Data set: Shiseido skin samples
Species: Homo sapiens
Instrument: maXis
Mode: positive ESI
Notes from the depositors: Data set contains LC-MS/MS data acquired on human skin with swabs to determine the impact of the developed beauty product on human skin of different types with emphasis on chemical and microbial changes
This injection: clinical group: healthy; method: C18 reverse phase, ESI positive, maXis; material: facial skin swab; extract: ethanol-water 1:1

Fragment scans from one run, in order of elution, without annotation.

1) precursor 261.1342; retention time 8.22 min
261.1327	100
243.8986	12
202.1197	8
183.0921	4

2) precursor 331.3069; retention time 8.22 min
329.2897	82
329.1554	50
314.3070	88
313.2958	100
311.2807	58
308.9018	44
286.8517	30
240.9227	72
196.9152	87
182.0117	46
138.9963	52
123.0821	71
117.0727	81
107.0817	10

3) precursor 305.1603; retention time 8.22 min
305.1581	100
303.2216	11
289.0693	6
285.1979	7
283.9480	5
281.9114	14
261.9020	10
261.8730	11
236.8889	10
215.2326	2
213.1709	10
205.1924	11
115.1125	17

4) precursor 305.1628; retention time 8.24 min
303.2127	58
235.8939	56
211.8893	40
202.1229	100
191.1902	83
141.0687	41
109.0834	19

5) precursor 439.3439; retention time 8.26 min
439.3473	100
437.3990	15
423.3058	15
410.8396	7
410.3076	12
399.6949	12
380.3757	25
324.8072	6
300.8131	12
221.0775	13
191.1023	12
157.0836	16
145.0313	3
117.0955	20

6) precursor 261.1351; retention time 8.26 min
261.1337	100
254.9131	6
220.9042	15
189.0968	16
116.9782	26

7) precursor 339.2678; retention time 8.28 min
339.2712	100
337.0341	12
322.8022	9
297.3373	16
115.0603	4

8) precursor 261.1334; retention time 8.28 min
261.1319	100
250.0201	3
245.1299	14
221.0642	8
215.8956	11
209.8996	6

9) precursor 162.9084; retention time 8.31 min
135.9714	100
123.0745	67
114.9445	66
105.0345	76

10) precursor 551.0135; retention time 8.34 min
549.4089	40
549.3587	44
537.9888	38
527.9852	100
513.2343	35
496.2610	38
471.2892	36
469.1149	35
431.2600	72
382.1526	50
349.1958	47
336.3612	35
321.9372	68
299.3526	38
295.2289	51
273.1693	43
255.2249	34
95.0081	44

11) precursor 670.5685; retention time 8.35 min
668.5101	31
668.4765	44
667.4757	30
618.5164	30
617.5171	100
599.4988	30
581.4282	28
499.2726	45
355.2831	25
337.2657	53
335.8691	26
311.3090	27
309.2811	41
284.8095	29
193.0537	27
137.1319	34
121.1018	28
103.0760	39

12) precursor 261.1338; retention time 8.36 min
261.1303	100
259.1399	10
244.1472	8
192.8709	6

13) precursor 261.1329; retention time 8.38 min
261.1336	100
256.8981	10
239.9218	3
209.0686	2
209.0217	4
208.7976	1
208.0492	3
185.1001	11
151.1164	10

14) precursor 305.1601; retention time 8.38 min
305.1562	100
302.9672	9
295.1380	10
286.8239	9
281.9024	22
280.9064	7
266.0865	6
264.9098	9
263.8869	9
162.9059	11
139.0749	8
90.9854	12
83.0891	9

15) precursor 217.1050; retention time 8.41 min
217.1042	100
192.9719	12
175.0886	14
153.9514	15
148.9363	32
136.0409	10

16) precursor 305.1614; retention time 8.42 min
303.1437	100
302.1456	27
281.8967	48
263.8898	85
108.0756	72
101.0608	75

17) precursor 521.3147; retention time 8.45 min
521.3136	4
518.3618	8
507.4911	11
481.2853	11
477.4265	9
473.9284	6
459.2920	4
443.3625	7
442.3560	23
441.3554	100
421.3781	8
412.8734	2
411.1261	1
360.0267	5
349.1856	5
342.7760	7

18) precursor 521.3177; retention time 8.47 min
521.3187	9
519.3083	8
484.7316	11
481.3036	9
481.2714	9
442.8084	4
442.3667	14
441.3560	100
437.8726	6
409.7235	4
403.8252	3
348.2667	10
323.2052	10
273.0009	6
255.1912	12
251.0279	13
107.9650	11
97.0984	5

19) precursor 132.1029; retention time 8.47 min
132.1050	100
118.9644	44
117.9580	46
115.9635	55
111.0179	58
107.8642	8
107.0107	43
91.9667	47
86.1054	47

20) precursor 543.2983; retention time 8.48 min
543.2955	100
541.3978	10
539.3312	9
464.4053	13
463.3997	15
452.7400	10
448.8021	6
439.3424	18
423.7900	10
406.9540	7
392.2955	12
246.0700	2
239.1424	16
233.7934	14
177.1081	10
137.0981	11
107.9650	19

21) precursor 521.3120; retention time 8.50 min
519.4197	8
468.3594	7
460.6730	5
451.7485	3
442.3656	16
441.3538	100
425.3389	8
421.3885	7
380.9015	6
303.1575	6
252.2059	4
198.1355	7
191.9002	12
190.9048	10
184.0209	7
174.0432	10
80.9500	10

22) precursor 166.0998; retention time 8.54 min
166.1009	100
148.0867	21
124.0845	19

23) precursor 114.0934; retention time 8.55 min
114.0913	100
102.4752	4
102.1512	6

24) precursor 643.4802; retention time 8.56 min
643.4755	100
641.5414	10
641.4394	9
624.9772	6
605.3593	9
577.4636	10
525.2830	7
509.3155	6
465.2279	9
435.2655	9
407.2949	7
351.7394	8
331.2481	9
303.8543	7
283.2598	8
258.8873	10
195.1525	8
175.0942	9

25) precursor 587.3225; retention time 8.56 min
587.3229	100
585.4349	8
552.4233	9
523.3962	12
508.4609	9
470.7090	8
439.3411	10
429.1243	8
425.8206	7
421.3890	13
376.2962	15
310.2789	10
289.1174	11
284.8217	7
248.8652	12
193.0903	12
171.1364	9
158.9651	11

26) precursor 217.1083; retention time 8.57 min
217.1061	100
80.9490	15

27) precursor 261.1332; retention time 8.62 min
261.1310	100
237.8871	6
215.0701	6
184.8815	5
184.0711	1
174.0125	3
95.8953	2

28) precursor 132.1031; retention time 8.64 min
132.1000	100
118.9653	5
117.9581	22
115.9681	30
101.0152	35
86.0960	72

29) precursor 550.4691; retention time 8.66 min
538.9941	22
537.0059	27
527.9883	40
509.9872	23
474.9466	21
371.0985	24
364.7695	25
295.2712	25
293.2062	21
286.1863	23
282.2835	22
239.0991	18
172.1392	19
171.1382	100
133.9777	20
115.9638	17
103.1051	28
95.0073	23

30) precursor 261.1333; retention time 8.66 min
261.1309	100
256.8994	10
219.1232	3
204.1821	5
195.0252	10
184.8765	7
90.9793	17

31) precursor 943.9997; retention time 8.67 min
940.1124	72
887.1094	100
846.7617	66
737.4241	53
732.6237	38
634.1523	43
605.5972	51
504.6693	55
497.1821	36
484.3313	40
422.7525	69
355.1560	63
330.0912	52
311.2956	45
308.1136	68
292.2194	49
233.1787	51
110.0745	78

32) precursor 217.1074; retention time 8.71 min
217.1065	100
217.0737	15
216.1244	21

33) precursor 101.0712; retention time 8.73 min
101.0714	100
100.0533	7

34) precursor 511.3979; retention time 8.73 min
511.4053	100
507.2514	5
504.9610	6
374.8493	23
367.3347	20
364.8420	14
322.8913	5
315.1810	14
282.2793	16
229.1994	23
106.0379	7

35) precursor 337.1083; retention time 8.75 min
335.2222	62
274.8455	50
248.0333	57
244.8366	78
219.0604	100
216.9187	62
114.9029	23
101.0570	55

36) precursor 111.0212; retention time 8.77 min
106.0173	40
89.0022	100

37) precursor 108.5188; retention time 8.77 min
99.5098	100

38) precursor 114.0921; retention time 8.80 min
114.1106	17
114.0891	100
114.0453	13

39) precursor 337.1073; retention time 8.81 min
337.1074	100
335.1731	33
319.3073	32
318.2269	17
308.1725	19
293.1067	25
264.1664	21
237.0106	21
151.1496	23

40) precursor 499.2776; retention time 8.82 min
499.2731	100
461.4174	12
460.7234	7
452.8525	8
427.1812	8
404.7337	10
384.7719	12
303.8186	4
302.8214	5
286.8185	16
284.8227	20
273.1489	12
190.8992	9
188.1079	5
185.8880	13
165.9231	11
162.9186	3
158.9624	10

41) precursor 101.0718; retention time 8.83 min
101.5294	3
101.3741	4
101.0722	100
100.5103	11

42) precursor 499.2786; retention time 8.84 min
497.4911	84
497.3751	90
497.2213	18
464.7360	74
456.9900	100
455.3035	60
427.8570	72
427.3120	79
336.7863	54
335.1748	93
306.9585	38
303.8241	66
302.8219	65
284.8249	97
257.1404	74
256.2242	24
226.9611	53
184.8835	53

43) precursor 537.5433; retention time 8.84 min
537.5353	100
535.3875	7
520.5195	6
517.3063	6
496.0872	10
470.7259	5
421.2247	11
338.9438	8
328.1493	7
299.3306	6
283.3143	6
283.2797	13
282.2796	91
281.2958	48
271.2340	7
206.8743	8
177.1326	8
167.0704	7

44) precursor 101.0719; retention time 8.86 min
101.2899	4
101.2466	3
101.0921	11
101.0719	100

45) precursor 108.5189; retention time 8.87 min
106.0142	100

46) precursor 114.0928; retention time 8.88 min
114.0930	100
93.5037	17

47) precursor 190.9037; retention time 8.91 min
173.0082	100

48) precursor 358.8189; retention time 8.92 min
357.2248	50
357.1767	27
311.2585	33
301.0900	26
300.1700	41
245.0463	48
208.9164	34
201.1725	30
191.0899	21
190.9026	100
184.8875	40
163.0787	90

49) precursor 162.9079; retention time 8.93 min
162.9050	14
123.0798	76
96.0834	100

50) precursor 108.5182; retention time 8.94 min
108.0682	57
108.0452	100

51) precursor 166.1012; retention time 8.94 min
166.1002	100
149.0688	10
148.0892	15
131.0609	14
125.0854	13
125.0679	17
124.0893	16

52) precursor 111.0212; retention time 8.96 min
100.0071	100

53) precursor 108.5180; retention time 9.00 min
108.5190	73
107.9680	100

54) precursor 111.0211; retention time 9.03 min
109.0139	100
100.9556	57
85.9446	94

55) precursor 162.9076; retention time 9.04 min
147.0796	96
133.9743	100

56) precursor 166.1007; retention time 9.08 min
166.0994	100
124.0806	10
109.0751	16

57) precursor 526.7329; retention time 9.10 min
524.4464	22
506.4664	7
484.7033	15
447.3435	6
433.4852	5
427.0927	16
398.9901	17
363.0869	19
362.7360	6
360.8546	9
358.9435	21
270.2356	18
240.0395	9
237.2174	25
191.9056	27
190.9007	100
188.9034	25
180.8763	22

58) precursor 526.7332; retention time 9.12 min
523.3975	14
511.3346	8
508.4247	18
480.7457	13
462.7538	12
359.8317	19
345.1369	24
303.0885	6
271.2449	16
270.2429	40
254.2100	16
244.8255	24
209.9028	18
208.9419	21
208.9120	19
192.9028	17
190.9006	100
182.8907	20

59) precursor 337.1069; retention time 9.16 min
337.1029	100
295.1421	23
264.1525	16
259.9417	15
253.0907	16
251.0877	19
190.9038	13
168.0473	17

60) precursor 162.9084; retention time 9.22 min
124.0811	100

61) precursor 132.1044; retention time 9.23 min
118.9647	20
116.9772	19
115.9727	66
105.8691	13
86.0971	100

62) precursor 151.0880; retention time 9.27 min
90.9740	100

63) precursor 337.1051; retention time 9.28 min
337.1035	100
335.2545	12
335.1799	22
303.2739	5
266.1927	7
247.1682	15

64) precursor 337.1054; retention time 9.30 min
337.1065	100
335.1528	17
312.9139	14
255.9137	8
163.1493	32

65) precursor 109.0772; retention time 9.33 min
109.0779	100
99.5097	17
93.0474	9

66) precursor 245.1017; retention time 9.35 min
245.1020	100
203.4070	5

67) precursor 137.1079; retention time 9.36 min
137.1091	100
117.9550	12

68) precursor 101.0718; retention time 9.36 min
101.0717	100
92.5037	14

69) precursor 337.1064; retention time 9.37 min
337.1023	100
335.2519	8
335.2188	13
319.1555	9
310.1585	11
310.1360	4
297.1289	6

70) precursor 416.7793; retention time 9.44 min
382.9835	13
369.7977	19
301.0057	10
275.1883	24
209.1506	8
190.9027	27
188.0965	29
80.9480	100

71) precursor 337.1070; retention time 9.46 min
337.1035	100
335.1555	12
316.1425	19
289.9938	16
263.1641	20
243.7658	4
190.8962	27
135.0063	33
82.9442	23

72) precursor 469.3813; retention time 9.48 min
469.3746	100
467.4385	13
467.4080	14
467.3786	13
336.9860	9
305.1805	10
304.8615	14
287.1697	36
239.2428	17
184.1727	14
106.9640	16

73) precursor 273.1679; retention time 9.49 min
273.1683	100
271.1551	10
258.0825	8
254.9666	8
249.9659	17
233.8568	20
214.0773	11
178.0968	24

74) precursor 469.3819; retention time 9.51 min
469.3782	100
467.3055	8
451.4532	13
402.9445	13
363.8204	8
317.2045	9
302.0197	11
300.9779	11
300.0432	8
287.1722	21
267.0989	3
243.9378	14
218.9227	9
184.9836	16
177.1199	15
115.9663	13
